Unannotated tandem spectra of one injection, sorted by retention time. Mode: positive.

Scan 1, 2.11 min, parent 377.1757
peak_list = {100.0724: 1, 105.0319: 6, 116.0677: 2, 120.0777: 2, 140.0179: 2, 149.0590: 31, 150.0568: 2, 161.0120: 2, 179.0221: 2, 182.0895: 2, 185.0464: 2, 189.0432: 2, 197.0252: 2, 199.0920: 2, 203.0566: 5, 203.1207: 1, 204.0582: 1, 207.0592: 2, 217.0376: 2, 217.0780: 2, 221.0669: 4, 234.1324: 1, 235.0469: 3, 259.1156: 8, 294.1331: 2, 359.1625: 2, 375.1876: 2, 377.1747: 100}

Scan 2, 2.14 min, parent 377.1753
peak_list = {105.0326: 7, 112.0741: 2, 149.0585: 30, 150.0622: 6, 169.0615: 2, 177.0511: 2, 182.0287: 2, 185.0462: 3, 199.0917: 3, 201.0719: 2, 203.0567: 4, 208.0410: 2, 217.0360: 3, 217.0709: 2, 218.0742: 2, 221.0693: 6, 227.0603: 2, 229.0750: 2, 229.1013: 2, 235.0416: 2, 242.0925: 2, 247.0472: 2, 259.1141: 6, 315.1321: 2, 359.1644: 2, 375.1277: 2, 375.1605: 2, 377.1749: 100}

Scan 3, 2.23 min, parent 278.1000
peak_list = {84.9584: 5, 98.9801: 8, 105.0317: 5, 112.9862: 5, 120.0811: 5, 131.0022: 6, 135.0088: 6, 147.0902: 5, 174.0960: 5, 185.0440: 6, 189.0388: 5, 198.9298: 12, 201.0444: 5, 216.9420: 12, 219.0522: 5, 233.1608: 6, 234.9503: 100, 235.1437: 6, 235.9464: 10, 236.9481: 6, 252.9611: 32, 253.9613: 7, 259.1069: 5, 260.1254: 5, 261.1553: 5, 262.1486: 6, 263.1333: 7, 276.1550: 10}

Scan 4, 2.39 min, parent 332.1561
peak_list = {72.0814: 3, 84.0806: 9, 101.0712: 4, 105.0329: 23, 128.1064: 6, 137.0590: 3, 149.0589: 100, 150.0630: 7, 173.1278: 30, 268.1445: 4, 286.1521: 7}

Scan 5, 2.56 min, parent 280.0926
peak_list = {92.0489: 36, 93.0531: 4, 95.0597: 5, 108.0437: 60, 109.0473: 4, 110.0595: 5, 122.0701: 8, 123.0781: 4, 124.0862: 100, 125.0714: 4, 125.0890: 8, 156.0108: 46, 157.0132: 5, 186.0324: 15, 204.0430: 60, 205.0456: 6, 213.1129: 21, 214.1145: 4}

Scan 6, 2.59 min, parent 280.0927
peak_list = {92.0489: 35, 93.0537: 4, 95.0596: 5, 108.0438: 60, 109.0470: 4, 110.0592: 5, 122.0708: 8, 123.0774: 3, 124.0862: 100, 125.0723: 4, 125.0888: 9, 156.0110: 46, 157.0138: 5, 186.0325: 15, 204.0431: 62, 205.0451: 7, 213.1127: 20, 214.1156: 3}

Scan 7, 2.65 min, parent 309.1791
peak_list = {93.0331: 6, 101.0595: 7, 109.0755: 8, 120.0436: 16, 123.0783: 22, 124.0860: 31, 136.0392: 10, 147.0913: 10, 148.0499: 14, 175.0371: 10, 184.0062: 16, 191.1180: 7, 204.0437: 19, 207.0647: 14, 207.1115: 6, 209.1272: 74, 210.1325: 8, 213.1110: 6, 217.0736: 8, 241.1078: 17, 243.0549: 7, 251.0905: 39, 252.0942: 7, 261.0639: 8, 307.0865: 22, 307.1659: 8, 307.2005: 7, 309.1799: 100}

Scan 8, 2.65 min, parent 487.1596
peak_list = {209.0774: 40, 210.0809: 4, 301.0721: 100, 302.0744: 16, 303.0694: 4}

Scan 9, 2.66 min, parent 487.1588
peak_list = {209.0778: 44, 210.0816: 4, 301.0721: 100, 302.0748: 16, 303.0702: 5}

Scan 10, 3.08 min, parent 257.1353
peak_list = {79.0542: 6, 91.0549: 7, 99.0429: 5, 103.0528: 8, 105.0351: 5, 107.0486: 6, 111.0921: 5, 114.1285: 23, 115.1313: 5, 121.0649: 100, 122.0639: 8, 123.0811: 6, 137.0965: 6, 149.0967: 6, 154.1237: 5, 165.0906: 5, 184.1448: 53, 185.1476: 9, 199.0688: 8, 209.1672: 5, 210.1610: 6, 215.0215: 6, 215.0631: 5, 217.0750: 32, 234.9528: 5, 235.0853: 22, 238.1499: 5, 255.1681: 5}

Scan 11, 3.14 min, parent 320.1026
peak_list = {99.0438: 12, 120.0809: 12, 121.0655: 12, 122.0600: 10, 124.0759: 49, 132.0802: 19, 136.0751: 55, 137.0689: 10, 144.0805: 15, 146.0595: 18, 156.0809: 14, 159.0923: 33, 161.1077: 16, 164.0713: 100, 167.0720: 10, 177.1399: 33, 180.1011: 13, 181.0510: 12, 182.0833: 19, 188.0723: 26, 273.1607: 13, 276.2052: 11, 301.1523: 10, 303.1719: 14, 304.1898: 14, 305.1850: 15, 318.1402: 13, 318.1831: 12}

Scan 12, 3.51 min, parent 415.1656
peak_list = {189.0446: 6, 209.0492: 8, 227.0608: 35, 228.0651: 4, 245.0710: 96, 246.0746: 11, 263.0816: 100, 264.0854: 11, 281.0918: 6, 294.1594: 5, 415.1653: 8}

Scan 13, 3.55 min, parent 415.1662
peak_list = {107.0489: 3, 165.0562: 11, 180.1037: 5, 189.0460: 5, 207.0656: 9, 209.0498: 7, 227.0614: 32, 228.0648: 4, 245.0715: 87, 246.0754: 10, 251.0923: 4, 263.0822: 100, 264.0858: 11, 281.0921: 7, 357.1354: 7, 413.2530: 4, 415.1692: 8}

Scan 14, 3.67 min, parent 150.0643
peak_list = {77.0392: 23, 95.0496: 26, 105.0353: 100, 106.0388: 8}

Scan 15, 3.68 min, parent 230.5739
peak_list = {77.0389: 7, 95.0499: 8, 105.0345: 100, 106.0379: 10, 149.0611: 60, 150.0643: 8, 160.9926: 8, 179.0032: 19, 197.0142: 30, 215.0247: 39, 216.0274: 4}

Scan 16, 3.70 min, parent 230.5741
peak_list = {77.0394: 6, 95.0497: 9, 105.0347: 100, 106.0383: 10, 149.0612: 62, 150.0646: 9, 160.9928: 8, 163.0298: 3, 179.0038: 17, 197.0145: 28, 215.0247: 37, 216.0284: 4}

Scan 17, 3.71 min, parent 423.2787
peak_list = {105.0342: 22, 133.0872: 3, 149.0612: 100, 150.0646: 10, 180.1036: 15, 211.0988: 16, 249.1618: 3, 295.1678: 4}

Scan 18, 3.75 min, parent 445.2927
peak_list = {89.0606: 17, 102.0685: 4, 133.0872: 20, 144.0789: 3, 177.1140: 9, 180.1040: 8, 233.0808: 100, 234.0839: 12}

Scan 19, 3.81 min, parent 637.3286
peak_list = {343.1688: 37, 344.1766: 100, 345.1799: 23, 468.2546: 3, 469.2615: 21, 470.2651: 8, 512.2436: 15, 513.2478: 5, 633.8469: 25, 634.3478: 18, 634.8499: 6, 637.3289: 48}

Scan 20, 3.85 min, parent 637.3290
peak_list = {87.0449: 4, 89.0608: 24, 111.0455: 4, 133.0874: 32, 134.0919: 4, 137.0621: 4, 155.0721: 6, 177.1147: 11, 180.1045: 27, 199.1003: 4, 239.1488: 4, 257.1329: 4, 287.1522: 4, 303.1378: 11, 311.0846: 7, 333.0636: 5, 343.1688: 17, 344.1768: 45, 345.1822: 10, 469.2640: 9, 470.2664: 4, 512.2471: 7, 633.3478: 7, 633.8472: 100, 634.3486: 68, 634.8483: 20, 635.3474: 9, 637.3284: 19}

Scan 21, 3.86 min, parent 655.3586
peak_list = {87.0451: 2, 89.0604: 7, 133.0877: 11, 155.0721: 1, 177.1145: 3, 180.1054: 2, 217.1079: 3, 243.1252: 2, 261.1343: 5, 287.1522: 2, 303.1391: 1, 305.1605: 5, 349.1878: 6, 393.2136: 8, 394.2174: 2, 437.2396: 10, 438.2439: 2, 481.2654: 9, 482.2695: 2, 525.2938: 6, 526.2959: 1, 569.3199: 2, 630.3369: 1, 652.3499: 45, 652.8519: 28, 653.3521: 15, 653.8550: 4, 655.3585: 100}

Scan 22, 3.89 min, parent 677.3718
peak_list = {87.0450: 2, 89.0606: 9, 133.0877: 12, 155.0719: 2, 177.1145: 4, 199.0984: 1, 217.1076: 3, 243.1248: 1, 261.1342: 5, 287.1526: 2, 305.1605: 6, 331.1779: 1, 349.1869: 8, 393.2140: 8, 394.2182: 2, 437.2404: 10, 438.2434: 2, 481.2663: 10, 482.2695: 2, 525.2943: 6, 526.2974: 2, 569.3203: 3, 653.3437: 2, 674.3635: 46, 674.8649: 32, 675.3668: 15, 675.8686: 5, 677.3718: 100}

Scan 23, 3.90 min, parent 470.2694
peak_list = {110.0722: 6, 126.0925: 6, 156.0790: 14, 166.0881: 11, 180.1045: 8, 182.0949: 5, 285.1632: 5, 344.1767: 8, 345.1846: 100, 346.1887: 24, 468.3114: 7, 470.2698: 59}

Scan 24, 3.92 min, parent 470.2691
peak_list = {110.0727: 4, 126.0928: 6, 156.0788: 9, 166.0885: 8, 180.1042: 7, 285.1625: 4, 344.1773: 6, 345.1852: 100, 346.1883: 24, 468.3111: 5, 470.2705: 58}

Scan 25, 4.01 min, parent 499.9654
peak_list = {89.0605: 4, 133.0884: 4, 180.1042: 4, 398.3472: 34, 399.3503: 100, 400.3540: 15}

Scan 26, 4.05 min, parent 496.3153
peak_list = {184.0772: 4, 398.3480: 100, 399.3513: 32, 400.3547: 3, 416.3588: 25, 417.3624: 8}

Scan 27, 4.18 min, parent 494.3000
peak_list = {396.3316: 51, 397.3346: 18, 414.3425: 100, 415.3460: 33, 416.3504: 4, 494.2990: 20}

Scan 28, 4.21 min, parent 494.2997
peak_list = {180.1045: 3, 396.3318: 51, 397.3353: 19, 398.3447: 8, 414.3424: 100, 415.3456: 33, 416.3532: 7, 491.2676: 4, 494.2994: 18}

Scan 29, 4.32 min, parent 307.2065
peak_list = {83.0866: 5, 122.0982: 73, 123.1020: 7, 126.0932: 8, 136.1139: 4, 164.1097: 14, 182.1207: 100, 183.1238: 9, 247.1847: 15}

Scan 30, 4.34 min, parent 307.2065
peak_list = {83.0869: 5, 122.0983: 79, 123.1021: 7, 126.0933: 9, 136.1144: 4, 164.1098: 15, 182.1208: 100, 183.1240: 9, 247.1849: 16}

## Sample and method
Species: Homo sapiens
Acquired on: impact
Study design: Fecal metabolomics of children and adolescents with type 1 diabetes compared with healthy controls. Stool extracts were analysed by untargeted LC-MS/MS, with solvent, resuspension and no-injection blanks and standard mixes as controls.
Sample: clinical group: type 1 diabetes; extract: methanol-water (1:1); material: feces; method: C18 reverse phase, positive ESI, Bruker Maxis Impact
Study: SEED Grants - - Fecal
Keywords: GNPS, SEED Grants, Metabolomics, Fecal
